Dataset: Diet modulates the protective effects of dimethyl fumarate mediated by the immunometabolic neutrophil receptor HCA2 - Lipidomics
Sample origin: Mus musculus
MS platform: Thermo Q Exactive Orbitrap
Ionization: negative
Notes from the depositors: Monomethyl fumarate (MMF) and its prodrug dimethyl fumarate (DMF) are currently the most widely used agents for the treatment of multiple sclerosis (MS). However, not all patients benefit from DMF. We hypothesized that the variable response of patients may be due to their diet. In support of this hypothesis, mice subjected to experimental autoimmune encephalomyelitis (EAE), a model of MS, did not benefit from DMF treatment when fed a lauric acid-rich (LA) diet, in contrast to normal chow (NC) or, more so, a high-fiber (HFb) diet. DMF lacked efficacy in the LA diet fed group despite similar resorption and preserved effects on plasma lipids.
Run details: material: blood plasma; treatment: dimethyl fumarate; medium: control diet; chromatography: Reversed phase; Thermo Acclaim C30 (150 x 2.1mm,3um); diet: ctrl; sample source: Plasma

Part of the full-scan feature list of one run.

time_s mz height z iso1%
947 986.575 4.0e4 - -
947 826.638 3.7e4 - -
947 1037.641 3.7e4 - -
949 812.667 2.4e5 1 50
949 892.647 1.1e5 1 52
949 695.598 8.7e4 1 45
949 924.615 5.8e4 - -
949 692.623 5.4e4 1 66
949 969.653 5.2e4 1 44
949 791.603 4.0e4 - -
949 714.846 3.9e4 - -
949 646.618 3.7e4 - -
949 612.870 3.5e4 - -
951 856.627 2.8e5 1 57
951 918.664 1.0e5 1 62
951 734.830 3.8e4 - -
951 875.659 3.7e4 - -
951 466.939 3.6e4 - -
952 701.608 4.1e5 1 42
952 816.616 3.1e5 1 50
952 884.604 6.9e4 - -
952 530.867 3.4e4 - -
954 674.588 4.8e5 1 46
954 874.598 1.4e5 1 62
954 728.645 1.3e5 1 47
954 848.644 1.1e5 - -
954 942.586 9.0e4 1 66
954 752.604 8.2e4 - -
954 1010.574 6.3e4 1 51
954 1078.561 4.7e4 - -
954 669.581 4.3e4 - -
954 1146.550 3.7e4 - -
956 946.693 1.8e5 1 49
956 932.795 8.1e4 1 65
956 790.601 7.9e4 - -
956 1297.628 6.2e4 - -
956 882.663 6.1e4 1 51
956 768.594 5.5e4 - -
956 1515.524 5.4e4 1 59
956 804.576 5.2e4 - -
956 1519.530 3.4e4 - -
959 890.697 4.8e5 1 57
959 877.704 4.0e5 1 58
959 1714.340 2.8e5 1 92
959 794.608 2.6e5 1 60
959 1782.327 2.4e5 1 118
959 1850.311 2.1e5 1 118
959 971.624 2.1e5 1 60
959 652.590 1.9e5 1 51
959 845.593 1.8e5 1 49
959 1986.288 1.8e5 1 85
959 958.686 1.8e5 1 46
959 1918.302 1.6e5 1 109
959 862.668 1.6e5 1 59
959 843.679 1.6e5 - -
959 2054.272 1.5e5 1 115
959 830.673 1.5e5 - -
959 606.584 1.4e5 1 35
959 998.643 1.4e5 1 47
959 930.655 1.4e5 1 49
959 1311.561 1.2e5 1 44
959 1013.593 1.1e5 1 52
959 1221.823 1.0e5 - -
959 1005.624 1.0e5 1 40
959 880.667 9.8e4 - -
959 945.689 9.5e4 - -
959 845.611 9.5e4 - -
959 1379.548 9.3e4 1 70
959 1338.577 8.2e4 1 59
959 1229.639 8.2e4 1 62
959 784.669 6.8e4 - -
959 1594.547 6.5e4 1 51
959 2137.277 6.3e4 - -
959 1472.587 6.2e4 - -
959 786.601 5.9e4 - -
959 862.599 5.8e4 - -
959 2068.288 5.5e4 1 62
959 1406.567 5.4e4 1 74
959 845.787 5.3e4 - -
959 481.464 4.6e4 - -
959 2326.220 4.5e4 1 79
959 1461.555 4.4e4 - -
959 817.680 4.3e4 - -
959 1285.541 4.3e4 - -
959 1013.678 4.2e4 1 98
959 1178.588 3.8e4 - -
959 1932.319 3.8e4 - -
959 853.644 3.8e4 - -
959 1864.337 3.6e4 - -
959 1675.542 3.6e4 - -
959 497.140 3.5e4 - -
962 1253.602 6.0e5 1 65
962 1321.590 4.5e5 1 63
962 835.650 2.8e5 1 52
962 1646.354 2.7e5 1 107
962 927.681 2.7e5 1 58
962 868.690 2.4e5 1 46
962 991.609 2.3e5 1 53
962 1457.566 2.2e5 1 65
962 903.638 2.1e5 1 53
962 1063.655 2.1e5 1 52
962 1039.613 2.0e5 1 58
962 995.667 1.9e5 1 61
962 1131.643 1.9e5 1 65
962 1059.596 1.7e5 1 61
962 1127.584 1.7e5 1 69
962 1199.632 1.7e5 1 62
962 1525.554 1.6e5 1 67
962 1175.587 1.6e5 1 50
962 1267.619 1.5e5 1 63
962 889.705 1.4e5 - -
962 1335.606 1.3e5 1 68
962 1066.628 1.3e5 1 56
962 1195.570 1.3e5 1 61
962 1134.617 1.3e5 1 57
962 1403.594 1.2e5 1 74
962 728.561 1.1e5 - -
962 1202.605 1.0e5 1 57
962 796.627 1.0e5 - -
962 1093.665 9.4e4 1 74
962 1263.558 9.3e4 1 74
962 2122.261 9.0e4 1 123
962 822.686 8.9e4 - -
962 1161.654 8.3e4 1 57
962 1331.544 8.3e4 1 57
962 2190.250 7.7e4 1 116
962 686.426 7.3e4 1 47
962 840.615 7.1e4 - -
962 957.692 6.5e4 - -
962 1111.608 6.2e4 1 58
962 1179.597 5.8e4 - -
962 1141.595 5.6e4 - -
962 1399.532 5.6e4 1 83
962 975.638 5.1e4 - -
962 1277.574 5.0e4 - -
962 696.617 5.0e4 - -
962 2258.228 4.8e4 1 105
962 650.612 4.3e4 - -
962 1315.569 4.1e4 1 77
962 1427.561 3.8e4 - -
962 1433.604 3.5e4 1 70
964 830.611 4.9e5 1 54
964 1389.577 3.2e5 1 63
964 866.631 2.6e5 1 56
964 1107.600 1.7e5 1 61
964 1243.575 1.3e5 1 51
964 898.596 1.2e5 1 52
964 1270.590 8.7e4 1 62
964 1447.535 7.5e4 1 59
964 694.637 7.5e4 - -
964 1025.679 7.1e4 1 102
964 1607.558 6.0e4 1 87
964 1043.624 5.6e4 - -
964 1247.582 5.1e4 1 56
964 1474.549 5.1e4 - -
964 966.582 4.5e4 - -
964 1365.614 4.4e4 1 94
964 1298.630 4.2e4 - -
964 1467.521 4.1e4 1 95
964 1345.563 3.7e4 - -
964 1393.563 3.5e4 - -
965 1471.584 1.1e5 - -
965 1593.541 1.0e5 - -
965 541.465 6.7e4 1 42
967 858.639 8.9e4 - -
967 1539.569 7.6e4 1 79
967 1661.531 5.1e4 1 78
967 875.692 4.9e4 - -
967 1517.524 3.7e4 - -
967 408.907 3.5e4 - -
968 668.623 7.8e4 1 50
968 757.626 5.0e4 - -
970 1053.765 1.1e5 1 64
970 714.627 4.1e4 - -
971 876.614 3.6e5 1 55
971 944.602 1.7e5 1 63
971 1012.590 1.6e5 - -
971 920.678 1.6e5 1 60
971 1080.576 1.2e5 1 58
971 1284.538 4.9e4 - -
973 859.663 5.7e5 1 57
973 832.649 5.7e5 1 54
973 886.702 2.7e5 1 48
973 978.652 2.1e5 1 69
973 900.613 1.5e5 1 53
973 770.609 1.1e5 1 44
973 730.579 1.0e5 1 25
973 1148.565 8.8e4 1 76
973 1046.641 7.8e4 1 73
973 1090.853 7.2e4 1 85
973 1036.590 6.7e4 1 60
973 1216.551 6.1e4 1 62
973 958.577 3.9e4 - -
973 1100.558 3.8e4 - -
973 964.585 3.8e4 - -
973 1114.630 3.5e4 - -
975 828.698 4.5e5 1 44
975 942.691 1.5e5 1 53
975 864.675 1.4e5 1 41
975 856.693 1.3e5 - -
